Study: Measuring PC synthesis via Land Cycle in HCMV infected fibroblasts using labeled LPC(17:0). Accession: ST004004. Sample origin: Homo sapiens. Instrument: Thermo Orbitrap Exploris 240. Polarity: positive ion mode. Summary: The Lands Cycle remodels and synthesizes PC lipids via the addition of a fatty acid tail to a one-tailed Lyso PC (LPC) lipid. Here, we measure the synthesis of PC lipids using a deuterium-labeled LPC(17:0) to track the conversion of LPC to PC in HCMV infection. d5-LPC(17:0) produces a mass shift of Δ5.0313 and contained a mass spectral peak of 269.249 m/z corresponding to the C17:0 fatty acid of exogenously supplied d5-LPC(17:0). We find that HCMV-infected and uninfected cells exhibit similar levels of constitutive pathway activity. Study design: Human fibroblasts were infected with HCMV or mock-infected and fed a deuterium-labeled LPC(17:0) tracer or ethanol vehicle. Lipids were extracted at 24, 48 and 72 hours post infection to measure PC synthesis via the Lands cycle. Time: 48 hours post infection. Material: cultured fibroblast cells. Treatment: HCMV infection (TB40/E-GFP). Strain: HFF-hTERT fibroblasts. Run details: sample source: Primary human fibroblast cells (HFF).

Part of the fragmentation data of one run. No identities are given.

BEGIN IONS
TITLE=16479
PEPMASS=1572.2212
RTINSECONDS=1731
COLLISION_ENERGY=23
153.559 77
166.259 100
268.642 91
296.582 90
319.111 88
398.132 77
470.655 82
642.128 74
1015.618 97
END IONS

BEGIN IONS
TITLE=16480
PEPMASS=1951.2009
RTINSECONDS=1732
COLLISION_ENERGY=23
166.378 49
174.131 49
178.441 49
186.834 51
202.089 100
214.145 47
246.590 55
262.383 61
318.213 58
337.947 59
342.608 53
364.040 49
END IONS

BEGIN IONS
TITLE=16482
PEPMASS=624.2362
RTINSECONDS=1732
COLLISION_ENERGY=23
67.989 83
110.912 88
123.868 82
155.155 76
188.809 77
240.840 72
295.104 100
295.941 80
303.849 79
328.911 81
510.153 74
537.223 75
584.860 78
END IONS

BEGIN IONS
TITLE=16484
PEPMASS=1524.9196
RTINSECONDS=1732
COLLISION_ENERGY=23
151.590 75
161.547 87
226.016 78
228.341 83
1182.918 100
1252.344 92
1381.946 86
END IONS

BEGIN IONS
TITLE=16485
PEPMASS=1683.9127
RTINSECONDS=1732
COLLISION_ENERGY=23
178.358 89
198.400 84
207.344 80
213.024 75
213.211 74
230.371 100
235.563 76
236.549 72
327.934 74
409.866 80
699.280 82
734.663 97
844.050 92
1172.477 94
END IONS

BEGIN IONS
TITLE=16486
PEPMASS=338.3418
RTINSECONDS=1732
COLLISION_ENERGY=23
83.970 40
112.875 32
130.037 35
201.190 38
338.342 100
END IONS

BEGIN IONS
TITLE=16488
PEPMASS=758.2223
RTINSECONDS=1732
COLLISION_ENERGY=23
80.948 6
107.967 4
149.045 9
167.056 8
221.085 11
225.043 7
239.096 15
281.051 28
284.882 4
295.103 5
299.062 100
299.082 8
341.019 9
348.010 4
355.071 43
357.771 4
359.028 33
377.658 4
415.037 37
429.089 51
442.924 4
479.778 4
503.107 53
504.113 5
597.835 4
END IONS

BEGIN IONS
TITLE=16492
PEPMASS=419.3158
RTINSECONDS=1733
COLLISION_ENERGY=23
71.005 86
88.978 74
188.161 77
350.895 100
END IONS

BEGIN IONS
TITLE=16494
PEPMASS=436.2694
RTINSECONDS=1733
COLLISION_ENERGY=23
54.097 70
100.791 82
101.311 100
107.661 75
110.433 85
158.654 78
178.457 75
269.232 72
430.067 79
END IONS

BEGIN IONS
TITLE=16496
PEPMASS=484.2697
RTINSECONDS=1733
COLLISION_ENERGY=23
54.472 72
60.037 100
72.375 73
82.421 84
87.759 89
100.418 85
107.417 79
184.270 85
239.941 80
248.459 72
332.903 82
END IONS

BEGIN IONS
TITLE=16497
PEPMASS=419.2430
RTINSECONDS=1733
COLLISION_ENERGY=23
56.002 94
63.011 92
119.941 87
136.946 81
159.200 100
329.750 88
345.071 90
385.921 92
405.142 100
END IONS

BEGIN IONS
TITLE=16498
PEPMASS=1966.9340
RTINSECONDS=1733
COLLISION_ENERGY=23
181.527 86
194.480 78
243.654 75
303.887 79
329.635 89
1422.659 100
END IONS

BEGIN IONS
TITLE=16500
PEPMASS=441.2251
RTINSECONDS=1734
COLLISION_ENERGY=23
58.929 5
132.921 4
146.099 4
168.143 5
172.840 4
175.819 5
204.018 4
299.831 5
302.892 5
401.897 5
412.029 5
419.297 5
441.225 100
END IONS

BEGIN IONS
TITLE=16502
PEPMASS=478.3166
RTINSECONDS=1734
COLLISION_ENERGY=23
63.948 89
106.903 100
129.001 92
337.263 94
346.951 95
END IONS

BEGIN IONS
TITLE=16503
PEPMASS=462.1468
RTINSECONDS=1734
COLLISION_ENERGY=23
55.975 97
91.025 86
95.098 100
183.083 95
189.969 82
283.769 97
353.217 91
END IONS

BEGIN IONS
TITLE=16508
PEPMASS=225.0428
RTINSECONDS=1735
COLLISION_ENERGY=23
81.101 46
124.081 40
149.849 39
225.043 100
END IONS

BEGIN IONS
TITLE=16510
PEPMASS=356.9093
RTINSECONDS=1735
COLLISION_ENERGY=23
73.943 49
130.884 45
202.066 100
348.374 51
END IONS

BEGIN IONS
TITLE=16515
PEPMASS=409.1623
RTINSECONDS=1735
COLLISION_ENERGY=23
75.010 23
78.306 20
79.778 22
87.254 24
103.253 24
201.585 21
201.869 23
409.163 100
END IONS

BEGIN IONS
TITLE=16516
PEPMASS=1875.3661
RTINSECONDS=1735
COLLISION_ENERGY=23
160.224 79
171.507 86
173.678 79
212.917 77
280.129 77
438.890 78
607.992 87
657.533 90
682.868 100
869.826 94
END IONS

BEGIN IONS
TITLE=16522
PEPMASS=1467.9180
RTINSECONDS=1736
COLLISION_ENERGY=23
352.263 98
502.357 85
524.310 90
564.834 98
867.399 89
1130.802 100
END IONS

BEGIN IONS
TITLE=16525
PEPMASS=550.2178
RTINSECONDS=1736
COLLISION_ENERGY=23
202.066 100
354.243 63
380.914 63
442.800 66
END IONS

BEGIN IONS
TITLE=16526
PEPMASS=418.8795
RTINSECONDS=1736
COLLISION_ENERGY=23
70.602 86
78.095 80
98.844 93
112.284 99
128.141 88
129.228 86
131.518 93
136.394 100
154.638 85
END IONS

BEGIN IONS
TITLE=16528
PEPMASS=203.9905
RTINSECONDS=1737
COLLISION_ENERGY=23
59.074 11
79.907 11
94.044 13
203.990 100
END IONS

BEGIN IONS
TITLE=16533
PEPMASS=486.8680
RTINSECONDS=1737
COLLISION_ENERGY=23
78.114 100
173.841 93
178.787 80
264.966 89
412.271 100
END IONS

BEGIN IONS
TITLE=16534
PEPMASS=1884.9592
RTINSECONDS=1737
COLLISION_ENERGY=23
164.097 97
262.991 99
274.680 94
380.540 87
453.660 87
870.583 94
932.273 100
1501.786 80
END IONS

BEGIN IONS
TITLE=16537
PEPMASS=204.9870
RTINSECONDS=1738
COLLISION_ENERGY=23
87.961 8
88.978 22
119.124 9
149.023 10
170.170 11
204.987 100
END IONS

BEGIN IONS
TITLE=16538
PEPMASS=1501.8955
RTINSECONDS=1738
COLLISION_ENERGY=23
213.964 84
246.829 100
633.205 83
711.891 99
END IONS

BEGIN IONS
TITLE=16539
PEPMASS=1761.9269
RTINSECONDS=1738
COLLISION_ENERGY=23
150.088 58
196.266 59
202.066 100
267.244 58
281.579 66
313.557 60
335.880 56
342.309 60
345.529 58
417.929 62
446.936 57
468.834 56
527.403 64
622.308 57
655.743 57
714.344 55
1189.557 62
1276.255 67
END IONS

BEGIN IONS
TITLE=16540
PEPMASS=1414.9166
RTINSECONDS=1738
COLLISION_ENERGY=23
226.236 100
306.689 85
500.153 97
876.640 87
1254.203 98
END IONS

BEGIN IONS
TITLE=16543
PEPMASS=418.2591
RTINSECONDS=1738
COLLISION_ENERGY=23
67.543 52
70.798 59
202.066 100
221.786 56
287.673 57
359.034 53
END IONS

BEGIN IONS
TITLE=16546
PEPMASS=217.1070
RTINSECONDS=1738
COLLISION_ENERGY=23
105.955 23
155.070 44
159.011 23
217.107 100
END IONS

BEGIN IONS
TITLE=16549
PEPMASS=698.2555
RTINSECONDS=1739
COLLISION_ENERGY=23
100.091 45
129.950 54
221.084 68
225.044 53
239.095 77
260.219 57
295.104 62
354.859 51
369.123 100
465.156 52
471.328 56
505.850 46
543.276 49
END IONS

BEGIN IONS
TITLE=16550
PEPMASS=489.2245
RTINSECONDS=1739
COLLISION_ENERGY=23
83.033 8
194.006 8
418.995 16
489.225 100
END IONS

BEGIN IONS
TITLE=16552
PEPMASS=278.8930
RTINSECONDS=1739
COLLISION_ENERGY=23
54.037 100
55.009 91
106.013 98
112.848 90
153.990 86
159.148 88
END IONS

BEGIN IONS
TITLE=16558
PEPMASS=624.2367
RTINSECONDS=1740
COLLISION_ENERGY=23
109.984 75
133.846 73
150.183 78
156.833 83
210.832 77
250.756 68
258.144 100
515.198 75
END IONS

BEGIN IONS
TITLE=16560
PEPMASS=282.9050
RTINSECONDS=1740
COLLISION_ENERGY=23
53.525 88
56.276 81
78.472 85
82.556 79
88.373 99
198.214 88
221.563 100
END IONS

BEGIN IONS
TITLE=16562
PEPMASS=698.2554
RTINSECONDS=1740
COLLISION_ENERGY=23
120.379 49
120.386 54
202.089 100
208.971 46
482.580 51
END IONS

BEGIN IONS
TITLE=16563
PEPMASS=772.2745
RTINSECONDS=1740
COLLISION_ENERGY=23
199.016 80
212.865 93
239.230 78
342.201 100
461.719 82
538.999 89
638.792 80
END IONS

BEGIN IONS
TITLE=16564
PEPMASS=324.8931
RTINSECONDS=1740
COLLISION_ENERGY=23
60.033 84
160.089 87
205.024 100
226.966 84
END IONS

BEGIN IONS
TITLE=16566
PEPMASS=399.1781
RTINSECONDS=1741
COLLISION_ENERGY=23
70.939 2
77.086 2
78.982 2
110.030 2
241.875 3
386.367 2
399.178 100
END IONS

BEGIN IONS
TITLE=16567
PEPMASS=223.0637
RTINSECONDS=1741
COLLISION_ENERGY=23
64.754 14
66.147 17
85.166 14
142.115 16
149.326 16
188.489 17
223.064 100
END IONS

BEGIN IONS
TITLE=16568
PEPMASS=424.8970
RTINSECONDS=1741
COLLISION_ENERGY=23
59.934 70
115.913 74
189.148 69
228.940 79
303.715 73
355.104 68
379.906 71
388.326 73
410.143 100
END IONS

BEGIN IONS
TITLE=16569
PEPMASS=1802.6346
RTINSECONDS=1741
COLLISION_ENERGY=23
152.296 50
164.163 57
170.880 53
177.150 55
182.841 55
202.089 100
217.303 57
346.483 57
414.164 55
417.882 59
423.182 63
498.151 52
628.287 63
719.979 59
889.227 56
1543.697 62
END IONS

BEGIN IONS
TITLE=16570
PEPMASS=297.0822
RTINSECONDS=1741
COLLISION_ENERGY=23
60.980 48
62.034 46
80.904 55
202.089 100
END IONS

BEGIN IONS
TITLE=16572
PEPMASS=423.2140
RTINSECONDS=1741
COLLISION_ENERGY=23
57.462 10
59.448 9
66.764 11
72.347 13
78.661 11
139.659 10
216.808 9
344.811 11
423.214 100
END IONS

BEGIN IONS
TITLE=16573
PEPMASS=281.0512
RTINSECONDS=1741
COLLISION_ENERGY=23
62.061 38
92.097 43
210.254 50
281.052 100
END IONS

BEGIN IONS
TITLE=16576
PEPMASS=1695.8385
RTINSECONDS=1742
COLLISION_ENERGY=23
184.372 89
185.759 74
423.990 76
506.607 85
540.414 72
586.998 84
1126.815 99
1134.492 100
1428.654 100
END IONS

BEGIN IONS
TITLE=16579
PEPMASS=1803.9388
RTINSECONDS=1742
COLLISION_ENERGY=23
176.406 100
224.872 99
419.557 91
510.428 99
711.668 84
713.438 78
END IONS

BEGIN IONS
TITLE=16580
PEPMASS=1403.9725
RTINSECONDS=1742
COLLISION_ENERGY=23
279.710 77
320.400 99
328.744 79
626.232 87
1301.802 100
END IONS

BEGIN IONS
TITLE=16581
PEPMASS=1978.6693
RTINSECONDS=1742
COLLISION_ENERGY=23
152.153 48
194.502 48
202.089 100
228.935 47
378.693 51
599.586 53
686.764 47
695.723 50
766.791 54
1096.617 58
1676.072 54
END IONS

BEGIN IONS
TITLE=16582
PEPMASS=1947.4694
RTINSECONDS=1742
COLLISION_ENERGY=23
188.686 94
571.968 91
1105.129 100
1730.577 95
END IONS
